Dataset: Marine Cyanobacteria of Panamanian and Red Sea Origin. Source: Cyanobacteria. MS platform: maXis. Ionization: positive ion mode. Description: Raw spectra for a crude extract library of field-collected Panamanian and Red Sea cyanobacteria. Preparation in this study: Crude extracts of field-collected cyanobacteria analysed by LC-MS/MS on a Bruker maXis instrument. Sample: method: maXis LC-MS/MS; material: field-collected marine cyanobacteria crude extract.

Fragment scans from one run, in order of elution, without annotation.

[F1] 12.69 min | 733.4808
733.4872; 1.00
731.5864; 0.04
731.5219; 0.09
730.5276; 0.09
730.4196; 0.02
675.4734; 0.06
674.4749; 0.10
673.4656; 0.12
622.3621; 0.04
621.3608; 0.07
618.4021; 0.02
562.3384; 0.04
561.3382; 0.08
509.2428; 0.02
449.2160; 0.04
354.1726; 0.02
298.1007; 0.02
297.0990; 0.05
281.0885; 0.02
280.1624; 0.02
280.0917; 0.06
279.0869; 0.17
269.0969; 0.03
262.1274; 0.02
261.0721; 0.07
251.0911; 0.04
249.1146; 0.03
236.0986; 0.02
235.0979; 0.06
234.0796; 0.02
233.0776; 0.02
217.0826; 0.06
207.1012; 0.05
205.0892; 0.04
189.0903; 0.03
123.1135; 0.02

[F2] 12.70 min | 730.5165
730.5235; 0.63
728.6281; 0.11
728.5432; 0.30
728.0051; 0.27
727.5186; 0.13
678.4432; 0.12
674.4747; 0.25
673.4677; 0.47
622.3720; 0.14
621.3599; 0.26
618.4050; 0.16
617.4030; 0.17
595.4448; 0.11
562.3370; 0.15
561.3396; 0.52
539.3654; 0.23
509.2586; 0.10
449.2216; 0.15
363.2279; 0.12
353.1584; 0.23
352.2816; 0.10
312.2112; 0.13
297.0962; 0.53
290.1528; 0.12
280.0907; 0.31
279.0872; 1.00
261.0770; 0.17
251.0924; 0.22
243.0653; 0.11
235.0956; 0.35
233.0807; 0.25
217.0926; 0.19
215.0779; 0.22
207.0994; 0.16
202.0858; 0.11
189.0920; 0.11

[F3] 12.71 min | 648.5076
648.5092; 0.55
646.4987; 0.18
645.4746; 0.16
630.5060; 0.27
490.3523; 0.10
462.2984; 0.10
393.2841; 0.11
392.2771; 0.39
391.2713; 0.18
390.2582; 0.55
378.2273; 0.13
374.2678; 0.89
368.2010; 0.20
360.2167; 0.10
350.1656; 0.11
322.1607; 0.15
304.1505; 0.18
286.1436; 0.21
253.1655; 0.10
245.1215; 0.10
217.1236; 0.10
190.1262; 0.24
189.1284; 0.15
188.1085; 0.19
186.1494; 0.14
171.1167; 0.14
161.1338; 0.19
159.1184; 0.20
158.1176; 0.75
140.1077; 0.29
123.0780; 0.11
122.0967; 1.00
119.0884; 0.12
118.1221; 0.48
105.0708; 0.12
93.0699; 0.10

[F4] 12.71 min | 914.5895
914.5977; 1.00
911.6891; 0.07
899.5792; 0.09
885.5483; 0.09
857.5952; 0.08
856.5912; 0.10
855.5837; 0.11
854.5714; 0.08
799.5325; 0.06
794.5806; 0.06
640.2735; 0.08
639.2857; 0.10
638.3162; 0.06
637.2925; 0.10
636.2947; 0.07
635.2839; 0.07
621.2656; 0.09
593.2739; 0.06
592.2635; 0.12
591.2582; 0.15
580.2814; 0.08
579.2579; 0.09
578.2785; 0.06
577.2832; 0.09
565.2440; 0.06
553.4058; 0.06
531.2463; 0.06
419.1941; 0.06
418.1882; 0.13
400.1827; 0.07
383.2971; 0.06
378.1879; 0.11
372.1820; 0.08
332.1803; 0.07
315.1678; 0.07
265.1237; 0.07

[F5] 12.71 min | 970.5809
970.5867; 0.51
967.6034; 0.07
967.5551; 0.06
966.5656; 0.06
697.2936; 0.04
654.3699; 0.04
632.2532; 0.07
539.2059; 0.05
536.2915; 0.05
524.3851; 0.06
524.3188; 0.05
523.3135; 0.22
522.3093; 0.38
437.2149; 0.05
351.1032; 0.10
305.1038; 0.05
262.1568; 0.04
261.1098; 0.04
244.1723; 0.06
244.1039; 0.06
231.0250; 0.06
225.1875; 0.05
218.1515; 0.08
207.1726; 0.06
194.0897; 0.08
193.0871; 0.38
193.0001; 0.06
189.1559; 0.04
151.0741; 0.20
147.1163; 0.05
137.0936; 0.04
134.0675; 0.17
133.0655; 1.00
119.0818; 0.06
106.0765; 0.06
105.0713; 0.16

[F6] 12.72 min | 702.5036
702.5074; 0.46
700.6008; 0.08
700.5203; 0.07
700.4482; 0.11
699.6946; 0.06
699.5984; 0.06
699.5395; 0.10
699.4279; 0.12
698.5133; 0.08
698.4680; 0.07
657.4857; 0.05
619.2986; 0.06
595.4061; 0.06
594.4059; 0.06
554.3862; 0.06
553.3847; 0.06
521.3857; 0.05
482.2692; 0.06
438.2946; 0.09
397.2364; 0.10
396.2310; 0.05
375.2686; 0.22
374.2688; 1.00
352.1570; 0.05
341.2454; 0.06
339.2348; 0.08
313.1959; 0.09
306.1308; 0.05
253.1691; 0.15
186.1518; 0.09
176.1406; 0.17
173.0782; 0.06
171.1517; 0.08
131.0662; 0.06
121.1041; 0.09

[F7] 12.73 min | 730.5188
730.5267; 0.68
728.7037; 0.09
728.5274; 0.13
728.0040; 0.14
727.5034; 0.11
674.4672; 0.26
673.4591; 0.34
621.3670; 0.23
619.4120; 0.11
618.3973; 0.21
617.4129; 0.13
563.3626; 0.10
562.3380; 0.14
561.3422; 0.55
539.3709; 0.10
506.2766; 0.15
494.3460; 0.10
449.2138; 0.17
353.1602; 0.18
317.1268; 0.11
297.0948; 0.29
280.0915; 0.20
279.1584; 0.09
279.0861; 1.00
261.0780; 0.33
251.0906; 0.16
239.0880; 0.11
235.0988; 0.20
233.0829; 0.28
217.0868; 0.12
215.0707; 0.09
207.1026; 0.16
205.0882; 0.12
189.0940; 0.11
172.1210; 0.09
146.1161; 0.12

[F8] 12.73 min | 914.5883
914.5943; 1.00
911.6401; 0.16
857.5507; 0.11
856.5865; 0.11
855.5762; 0.22
854.5703; 0.12
799.5090; 0.11
639.2747; 0.19
637.3054; 0.17
621.2625; 0.14
608.2642; 0.12
607.2627; 0.10
603.3184; 0.16
592.2648; 0.17
591.2615; 0.32
590.2503; 0.12
580.2544; 0.11
579.2647; 0.12
577.2762; 0.22
559.2394; 0.11
543.3103; 0.11
472.2778; 0.11
471.2723; 0.67
418.1909; 0.15
411.2492; 0.29
378.1932; 0.15
332.1814; 0.12
321.2050; 0.30
305.1173; 0.11
283.1321; 0.21
279.1942; 0.41
266.1293; 0.22
265.1210; 0.43
189.1611; 0.11
149.0594; 0.19
135.0814; 0.14

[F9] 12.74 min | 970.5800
970.5909; 0.51
968.5948; 0.05
968.3755; 0.04
967.5455; 0.06
967.4541; 0.05
966.6305; 0.05
966.5532; 0.05
715.4063; 0.04
714.3827; 0.08
689.4214; 0.04
689.2436; 0.04
655.3690; 0.06
629.2776; 0.04
592.2610; 0.04
553.3805; 0.04
523.3162; 0.07
522.3044; 0.51
352.1257; 0.05
351.1054; 0.13
305.1011; 0.12
287.1078; 0.06
278.1506; 0.06
277.1122; 0.05
258.1443; 0.05
245.0809; 0.05
218.1599; 0.05
207.1772; 0.04
193.0854; 0.22
189.1676; 0.11
151.0752; 0.05
134.0688; 0.10
133.0654; 1.00
132.8447; 0.07
129.0871; 0.10
105.0698; 0.05

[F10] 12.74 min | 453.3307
453.3355; 1.00
223.0925; 0.07
187.0374; 0.55
160.1312; 0.07
53.9295; 0.07

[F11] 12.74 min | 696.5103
696.5170; 1.00
694.6263; 0.04
694.5432; 0.04
694.4813; 0.06
693.5864; 0.05
693.4994; 0.11
693.4159; 0.08
693.2408; 0.04
693.1328; 0.04
692.5193; 0.05
679.4810; 0.07
678.4921; 0.04
595.4598; 0.04
580.3788; 0.08
553.4178; 0.07
459.3320; 0.05
415.3297; 0.06
415.2590; 0.04
414.2588; 0.45
397.2257; 0.04
396.2435; 0.10
382.2150; 0.04
374.2733; 0.04
318.1652; 0.06
312.1929; 0.04
250.1540; 0.05
189.1320; 0.07
158.1166; 0.09
105.0765; 0.06

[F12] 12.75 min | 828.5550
828.5611; 1.00
826.6199; 0.13
826.5132; 0.09
825.7543; 0.10
825.6636; 0.07
825.6131; 0.13
771.5509; 0.13
771.4706; 0.10
770.5400; 0.15
769.5439; 0.07
768.5306; 0.27
719.4616; 0.10
718.4447; 0.13
701.3460; 0.07
656.4211; 0.09
563.9146; 0.09
552.2721; 0.08
547.2672; 0.08
464.2927; 0.07
391.2725; 0.11
374.1556; 0.20
366.7571; 0.09
352.1823; 0.08
339.1081; 0.11
338.1378; 0.11
335.1713; 0.08
334.1663; 0.20
332.1534; 0.07
328.1491; 0.10
316.1502; 0.09
310.1067; 0.12
295.1128; 0.11
288.1588; 0.11
284.1567; 0.07
277.2309; 0.09
122.0981; 0.08

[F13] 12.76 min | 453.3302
453.3329; 1.00
451.3888; 0.03
451.2158; 0.03
450.3727; 0.02
450.2577; 0.04
417.3934; 0.07
416.3824; 0.03
205.0418; 0.03
189.0444; 0.06
188.0374; 0.05
187.0368; 0.43
116.0714; 0.04

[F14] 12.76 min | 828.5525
828.5613; 1.00
826.6280; 0.09
825.5863; 0.09
771.5530; 0.13
770.5505; 0.16
769.5381; 0.06
768.5311; 0.13
716.4268; 0.08
712.4669; 0.05
658.4248; 0.05
657.4028; 0.06
656.4135; 0.09
564.2803; 0.06
512.8621; 0.05
490.2281; 0.05
466.2599; 0.06
460.2950; 0.08
400.2357; 0.06
374.1650; 0.09
367.2216; 0.05
356.1551; 0.06
346.1671; 0.08
335.1719; 0.07
334.1659; 0.23
331.1770; 0.05
328.1497; 0.12
306.1758; 0.06
302.1826; 0.07
291.1570; 0.05
288.1573; 0.08
262.1783; 0.05
261.1070; 0.07
257.1644; 0.05
219.0599; 0.07
118.1222; 0.06
95.0913; 0.05

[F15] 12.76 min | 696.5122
696.5151; 1.00
694.5239; 0.10
693.6187; 0.08
693.4854; 0.15
693.1280; 0.05
692.4706; 0.06
678.5147; 0.05
525.2949; 0.08
435.2804; 0.08
417.2431; 0.07
414.2595; 0.16
389.3060; 0.06
311.2900; 0.05
271.2104; 0.07
141.1093; 0.07

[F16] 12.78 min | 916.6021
916.6119; 0.82
914.5909; 0.40
913.5984; 0.11
860.5448; 0.09
859.5247; 0.10
857.5859; 0.08
856.5844; 0.17
640.2792; 0.10
639.2805; 0.16
638.3029; 0.08
637.3010; 0.09
623.2589; 0.11
607.2525; 0.08
603.3234; 0.12
593.2704; 0.08
592.2602; 0.12
591.2591; 0.34
580.2643; 0.08
579.2575; 0.18
577.2806; 0.18
565.2451; 0.08
559.2281; 0.08
552.2662; 0.09
531.2385; 0.15
473.2771; 0.10
472.2712; 0.25
471.2714; 1.00
412.2490; 0.10
411.2502; 0.34
321.2021; 0.19
321.1262; 0.10
283.1316; 0.20
280.1985; 0.11
279.1938; 0.38
266.1248; 0.12
265.1224; 0.21

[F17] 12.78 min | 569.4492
569.4534; 1.00
567.6157; 0.07
567.4325; 0.10
567.3019; 0.07
567.2590; 0.06
566.5657; 0.04
550.5239; 0.09
548.4780; 0.07
532.2440; 0.05
529.4641; 0.09
345.2675; 0.06
343.1519; 0.05
315.1995; 0.05
313.2115; 0.13
312.2620; 0.08
311.2745; 0.06
284.1337; 0.04
273.2269; 0.04
208.2022; 0.07
123.0798; 0.06
121.0954; 0.05
105.0649; 0.04

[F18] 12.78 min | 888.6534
888.6583; 1.00
886.5997; 0.05
885.7281; 0.06
885.6877; 0.04
885.6407; 0.07
885.5696; 0.07
828.5431; 0.05
778.5219; 0.04
777.5316; 0.06
776.5355; 0.09
775.5341; 0.19
663.4021; 0.06
645.3975; 0.04
611.2702; 0.15
610.2748; 0.31
609.2673; 0.46
608.2612; 0.18
607.2380; 0.05
594.2618; 0.05
593.2674; 0.08
592.2646; 0.14
591.2573; 0.22
559.2747; 0.05
559.2202; 0.07
551.2700; 0.07
550.2530; 0.14
549.2443; 0.19
548.2437; 0.13
547.2491; 0.05
536.2462; 0.07
532.2401; 0.04
531.2443; 0.07
522.2720; 0.04
503.2390; 0.06
427.6988; 0.04
330.1738; 0.04

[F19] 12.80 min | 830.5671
830.5699; 1.00
828.5527; 0.60
827.5380; 0.07
773.5242; 0.06
771.5505; 0.10
770.5507; 0.17
769.5422; 0.08
768.5318; 0.12
721.3978; 0.05
719.4620; 0.06
718.4483; 0.05
712.4771; 0.05
659.4391; 0.05
658.4261; 0.12
657.4138; 0.07
656.4197; 0.05
575.3544; 0.05
564.2659; 0.04
374.1600; 0.14
352.1747; 0.06
346.1656; 0.10
334.1625; 0.16
330.1665; 0.06
306.1646; 0.05
300.1616; 0.05
296.1191; 0.06
295.1184; 0.19
289.1633; 0.07
288.1573; 0.08
282.1443; 0.06
278.1072; 0.06
277.1070; 0.11
270.1573; 0.05
260.1634; 0.06
249.1098; 0.06
118.1237; 0.04

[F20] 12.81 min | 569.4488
569.4517; 1.00
567.4411; 0.11
567.4088; 0.06
567.2888; 0.12
567.2244; 0.05
566.5588; 0.05
554.5117; 0.05
551.4333; 0.05
549.4955; 0.07
313.2152; 0.18
300.2823; 0.12
263.2611; 0.08
245.2947; 0.08
149.1309; 0.06
149.0957; 0.07
133.0990; 0.05
123.0314; 0.07
119.0840; 0.07

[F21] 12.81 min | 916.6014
916.6076; 1.00
914.5925; 0.41
913.5723; 0.13
856.6070; 0.12
854.5620; 0.08
749.5288; 0.10
640.2993; 0.12
639.2806; 0.22
638.2988; 0.14
637.3020; 0.15
623.2590; 0.07
621.2701; 0.13
608.2704; 0.09
607.2520; 0.11
592.2607; 0.28
591.2587; 0.53
580.2635; 0.08
579.2610; 0.14
578.2868; 0.07
577.2756; 0.22
561.2518; 0.09
560.2300; 0.09
559.2369; 0.10
531.2344; 0.16
521.2769; 0.08
520.2523; 0.07
503.2445; 0.08
480.2478; 0.09
472.2678; 0.09
471.2687; 0.25
412.2574; 0.08
411.2465; 0.10
400.1832; 0.08
378.1955; 0.14
286.1734; 0.07
279.1918; 0.15

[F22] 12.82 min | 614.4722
614.4741; 0.63
612.5660; 0.05
612.4512; 0.09
611.4327; 0.07
611.3353; 0.07
375.2692; 0.11
374.2638; 0.08
361.2545; 0.16
360.2534; 1.00
359.2411; 0.05
346.2458; 0.06
313.2693; 0.13
285.2154; 0.06
239.1532; 0.06
234.1454; 0.07
206.1582; 0.10
196.0926; 0.11
121.1018; 0.05

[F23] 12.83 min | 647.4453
647.4504; 1.00
645.5086; 0.02
645.4193; 0.01
644.5359; 0.01
644.4820; 0.02
639.0483; 0.01
611.3698; 0.01
591.3851; 0.02
589.5183; 0.01
537.3316; 0.03
536.3263; 0.07
535.3248; 0.17
479.2659; 0.01
461.2558; 0.01
425.2086; 0.01
424.2055; 0.02
423.2001; 0.07
405.1810; 0.02
397.2395; 0.01
396.2302; 0.02
391.2754; 0.03
390.2619; 0.08
389.2389; 0.01
388.2259; 0.02
335.2170; 0.01
322.1964; 0.01
304.1569; 0.01
286.1406; 0.01
262.2512; 0.01
228.1600; 0.01
213.0726; 0.01
211.0638; 0.01
193.0479; 0.01
186.1491; 0.01
97.0094; 0.01
93.0756; 0.01

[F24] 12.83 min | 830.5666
830.5765; 1.00
828.5603; 0.53
827.6640; 0.05
773.5370; 0.06
772.5624; 0.05
771.5545; 0.08
770.6345; 0.04
770.5477; 0.11
768.5377; 0.09
718.4457; 0.06
710.5265; 0.04
659.4272; 0.04
658.4910; 0.06
658.4291; 0.08
656.4146; 0.05
546.3052; 0.05
374.1559; 0.10
352.1758; 0.04
335.1705; 0.06
334.1614; 0.14
333.1547; 0.05
332.1473; 0.04
328.1571; 0.04
316.1519; 0.05
314.1496; 0.05
310.1424; 0.04
306.1730; 0.10
295.1161; 0.18
289.1617; 0.04
277.1061; 0.06
270.1465; 0.04
258.1655; 0.04
251.1320; 0.04
249.1119; 0.04
242.1540; 0.05
122.0985; 0.05

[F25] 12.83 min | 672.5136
672.5212; 0.83
670.6188; 0.10
670.5082; 0.16
669.4725; 0.10
669.4188; 0.05
669.3407; 0.07
654.4908; 0.05
400.2516; 0.04
397.2405; 0.06
396.2269; 0.08
394.2654; 0.06
393.2895; 0.04
391.2702; 0.14
390.2635; 0.19
389.2374; 0.05
383.1967; 0.05
376.2751; 0.10
375.2744; 0.28
374.2714; 1.00
370.2238; 0.06
368.2595; 0.07
327.1360; 0.05
254.1670; 0.08
253.1683; 0.23
253.0713; 0.06
207.0724; 0.05
189.1331; 0.05
187.1395; 0.07
186.1533; 0.06
174.1333; 0.06
168.1331; 0.05
161.0996; 0.05
140.1072; 0.07
131.0686; 0.05
121.1013; 0.06
115.0560; 0.06

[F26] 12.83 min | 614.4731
614.4773; 0.40
612.4403; 0.04
611.4435; 0.05
459.0491; 0.04
379.2426; 0.03
362.2590; 0.04
361.2573; 0.36
360.2530; 1.00
356.2453; 0.04
349.2430; 0.04
346.2219; 0.03
332.3069; 0.04
253.1618; 0.05
240.1534; 0.07
239.1510; 0.28
225.1314; 0.04
147.1124; 0.04
121.1029; 0.11
93.0672; 0.06

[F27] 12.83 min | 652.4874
652.4948; 0.33
650.6572; 0.05
650.4622; 0.41
649.6362; 0.04
649.5737; 0.08
649.4554; 1.00
649.3795; 0.07
649.0864; 0.06
648.6002; 0.03
648.4551; 0.19
537.3381; 0.13
536.3279; 0.04
535.3289; 0.05
417.2716; 0.03
398.2284; 0.04
392.2767; 0.05
375.2739; 0.15
374.2662; 0.31
312.1662; 0.11
289.1783; 0.04
253.1670; 0.03
214.1442; 0.05
199.1142; 0.03
167.0782; 0.06
142.9416; 0.06
135.0846; 0.07
123.0781; 0.05

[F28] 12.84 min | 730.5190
730.5215; 1.00
728.7032; 0.15
728.5146; 0.23
728.0000; 0.16
727.5110; 0.40
726.4893; 0.15
701.4401; 0.16
673.4766; 0.28
621.3785; 0.20
562.4847; 0.17
506.2946; 0.16
494.3450; 0.14
478.3313; 0.20
477.3118; 0.21
474.3783; 0.17
398.3208; 0.16
392.2753; 0.29
391.2840; 0.58
334.1185; 0.16
314.2080; 0.17
312.1561; 0.16
297.1001; 0.19
294.1313; 0.29
279.0886; 0.72
261.0739; 0.20
251.0892; 0.29
239.0884; 0.29
237.0759; 0.37
233.0808; 0.20
221.0858; 0.14
215.0722; 0.35
205.0868; 0.29
187.0727; 0.27
133.0902; 0.19
123.1134; 0.22
123.0428; 0.16

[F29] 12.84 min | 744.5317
744.5361; 1.00
742.5236; 0.44
741.7043; 0.09
741.6058; 0.09
741.5587; 0.09
740.7111; 0.07
709.3738; 0.25
687.4672; 0.07
633.4142; 0.07
632.4140; 0.17
631.4038; 0.06
630.4009; 0.22
572.3890; 0.05
535.2680; 0.06
519.2945; 0.05
460.2730; 0.06
390.2407; 0.05
380.3121; 0.05
334.3112; 0.09
308.1521; 0.10
293.1427; 0.06
269.1064; 0.09
252.0905; 0.06
251.0955; 0.15
233.0789; 0.09
207.1353; 0.05
205.0896; 0.09
187.0685; 0.05
163.1161; 0.05
161.0891; 0.08
146.1136; 0.06
124.0884; 0.05
122.0939; 0.08
118.1238; 0.08
106.0676; 0.05
105.0745; 0.08

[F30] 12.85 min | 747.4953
747.5009; 0.54
745.5358; 0.12
744.5391; 0.23
743.5304; 0.04
712.3808; 0.04
711.3801; 0.39
710.3829; 0.38
709.3810; 1.00
695.3482; 0.04
689.4929; 0.03
687.4828; 0.09
635.3845; 0.05
632.4121; 0.04
575.3470; 0.05
308.1512; 0.03
269.1033; 0.05
252.0925; 0.05
251.0928; 0.21
233.0811; 0.03
223.0931; 0.03
205.0864; 0.05

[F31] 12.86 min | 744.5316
744.5370; 1.00
742.5238; 0.70
741.7101; 0.10
741.6125; 0.06
741.5739; 0.12
740.7111; 0.08
740.5193; 0.09
709.3792; 0.56
688.4842; 0.09
687.4738; 0.22
657.4787; 0.07
636.3873; 0.07
635.3698; 0.06
633.4156; 0.07
632.4160; 0.19
631.3999; 0.07
630.4022; 0.19
576.3571; 0.12
575.3560; 0.19
518.2718; 0.09
380.3152; 0.06
334.3038; 0.07
270.1017; 0.08
269.1052; 0.21
262.1436; 0.07
252.0948; 0.16
251.0923; 0.80
233.0828; 0.23
223.0976; 0.15
205.0861; 0.37
177.0948; 0.09
165.0534; 0.07
147.0813; 0.07
146.1166; 0.06
122.0994; 0.08
118.1250; 0.07

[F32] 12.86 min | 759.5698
759.5712; 1.00
757.6697; 0.05
757.5911; 0.09
757.4871; 0.05
756.6135; 0.09
756.5222; 0.08
672.5158; 0.05
651.4089; 0.07
649.4612; 0.05
648.4612; 0.06
647.4496; 0.24
535.3182; 0.10
522.4125; 0.04
517.3095; 0.08
500.4050; 0.04
423.1978; 0.06
405.1841; 0.04
374.2701; 0.04
280.1822; 0.04
279.1981; 0.06
208.0965; 0.06
149.1288; 0.04
146.1179; 0.04

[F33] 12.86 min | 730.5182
730.5228; 1.00
728.5970; 0.12
728.5060; 0.17
728.0123; 0.19
727.5087; 0.12
673.4584; 0.08
666.5118; 0.07
645.4582; 0.07
621.3583; 0.08
618.3760; 0.10
614.5093; 0.06
561.3302; 0.08
494.3495; 0.09
478.3188; 0.08
477.3196; 0.15
456.3669; 0.05
392.2796; 0.09
391.2838; 0.29
388.2280; 0.07
378.1803; 0.07
365.1842; 0.06
305.1629; 0.09
295.1374; 0.10
294.1360; 0.26
280.0828; 0.08
276.1286; 0.09
266.1334; 0.09
251.0923; 0.06
239.0880; 0.06
237.0902; 0.07
233.0840; 0.12
218.1915; 0.07
202.1180; 0.07
195.1028; 0.08
191.1092; 0.07
151.0717; 0.05

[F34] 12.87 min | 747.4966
747.5037; 0.79
745.5434; 0.07
744.5409; 0.11
743.5248; 0.03
712.3828; 0.03
711.3810; 0.29
710.3856; 0.46
709.3827; 1.00
693.3538; 0.04
688.4892; 0.06
687.4811; 0.09
653.3101; 0.03
635.3795; 0.06
575.3580; 0.10
463.2297; 0.06
269.1023; 0.12
252.0947; 0.09
251.0917; 0.46
233.0817; 0.09
223.0966; 0.07
205.0865; 0.14

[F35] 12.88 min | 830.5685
830.5754; 1.00
828.5659; 0.16
828.1398; 0.04
827.7023; 0.04
774.5428; 0.05
773.5237; 0.04
772.5580; 0.04
771.5655; 0.06
770.5582; 0.10
769.5427; 0.05
752.5757; 0.04
718.4609; 0.05
711.5453; 0.04
710.5397; 0.07
692.5400; 0.04
663.4851; 0.03
659.4344; 0.04
658.4362; 0.05
656.4127; 0.04
548.3211; 0.03
400.2493; 0.04
374.1482; 0.03
352.1772; 0.06
337.1325; 0.03
334.1638; 0.13
328.1552; 0.04
316.1598; 0.06
309.2731; 0.05
306.1744; 0.11
296.1185; 0.03
289.1581; 0.04
288.1609; 0.08
277.1043; 0.08
272.1672; 0.04
270.1530; 0.04
260.1627; 0.05

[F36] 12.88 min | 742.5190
742.5235; 0.81
740.7075; 0.22
740.5094; 0.09
739.5688; 0.06
738.5019; 0.06
687.4768; 0.20
684.5084; 0.07
635.3796; 0.20
632.4153; 0.09
631.3990; 0.11
630.3979; 0.19
575.3569; 0.51
572.3917; 0.07
535.2839; 0.06
518.2730; 0.11
493.3488; 0.06
463.2322; 0.09
460.2724; 0.08
423.2396; 0.09
403.2062; 0.06
381.2300; 0.09
380.3224; 0.07
375.2888; 0.05
351.0953; 0.08
308.1526; 0.06
305.1767; 0.06
275.0896; 0.07
269.1024; 0.24
262.1455; 0.08
251.0923; 1.00
234.1542; 0.06
233.0802; 0.14
223.0969; 0.16
207.0982; 0.07
205.0844; 0.41
189.0917; 0.08

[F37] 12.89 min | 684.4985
684.5078; 1.00
682.5330; 0.46
681.5300; 0.71
681.3793; 0.12
664.6199; 0.09
663.5082; 0.05
624.4680; 0.17
623.4807; 0.17
622.4635; 0.19
582.4709; 0.05
429.2855; 0.08
415.2658; 0.08
414.2622; 0.09
411.2754; 0.05
397.2330; 0.06
396.2291; 0.10
384.2111; 0.14
382.2154; 0.25
368.2102; 0.10
298.2113; 0.17
297.2056; 0.45
273.1797; 0.09
242.1796; 0.19
226.2556; 0.09
214.1012; 0.11
214.0684; 0.11
204.1677; 0.08
186.1498; 0.12
182.1635; 0.11
181.1595; 1.00
145.0909; 0.07
140.1038; 0.06
133.0995; 0.08
127.1513; 0.08
109.1000; 0.05

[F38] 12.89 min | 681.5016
679.5125; 0.18
679.3654; 0.32
678.5871; 0.08
678.5127; 0.22
678.4378; 0.20
678.3865; 0.12
666.6189; 0.12
624.4754; 0.11
623.4740; 0.27
622.4666; 0.32
610.2839; 0.08
558.7979; 0.08
455.2144; 0.08
433.2605; 0.09
428.3548; 0.08
428.2790; 0.08
415.2660; 0.10
414.2613; 0.15
412.2319; 0.12
406.2151; 0.08
396.2329; 0.12
382.2193; 0.15
376.3021; 0.07
376.2527; 0.07
375.2673; 0.13
374.2717; 0.39
315.2108; 0.07
298.2059; 0.12
297.2082; 0.40
253.1662; 0.07
236.1576; 0.08
226.2517; 0.09
214.0719; 0.08
182.1625; 0.35
181.1599; 1.00
155.1077; 0.08

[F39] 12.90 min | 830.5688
830.5760; 1.00
828.5609; 0.22
772.5596; 0.07
771.5645; 0.07
770.5548; 0.19
768.5396; 0.06
718.4578; 0.09
717.4437; 0.04
710.5226; 0.06
661.3950; 0.04
658.4270; 0.14
656.4293; 0.04
598.4124; 0.04
575.3421; 0.05
546.3046; 0.06
487.2840; 0.04
374.1659; 0.05
353.1732; 0.04
352.1792; 0.06
335.1661; 0.06
334.1638; 0.18
317.1536; 0.04
316.1530; 0.09
309.2830; 0.04
306.1712; 0.05
305.1736; 0.04
296.1187; 0.05
295.1192; 0.13
288.1597; 0.10
277.1069; 0.18
270.1500; 0.05
261.1654; 0.07
259.0974; 0.05
231.1028; 0.04
215.1091; 0.04
122.0946; 0.04

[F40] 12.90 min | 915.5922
913.6114; 0.15
913.4933; 0.09
912.6327; 0.15
911.6295; 0.21
869.5510; 0.13
844.5536; 0.11
640.2898; 0.10
639.2838; 0.11
638.3013; 0.13
637.2981; 0.31
636.2881; 0.09
608.2502; 0.10
607.2499; 0.21
593.2611; 0.19
592.2637; 0.35
591.2598; 1.00
580.2684; 0.15
579.2651; 0.14
578.2815; 0.12
577.2814; 0.19
573.3843; 0.09
565.2440; 0.16
560.2396; 0.10
559.2324; 0.21
552.2684; 0.11
549.2516; 0.12
537.2789; 0.08
536.2599; 0.09
532.2360; 0.14
531.2368; 0.34
521.2566; 0.19
369.2238; 0.12
360.1773; 0.08
358.1650; 0.08
334.1634; 0.09
332.1975; 0.15
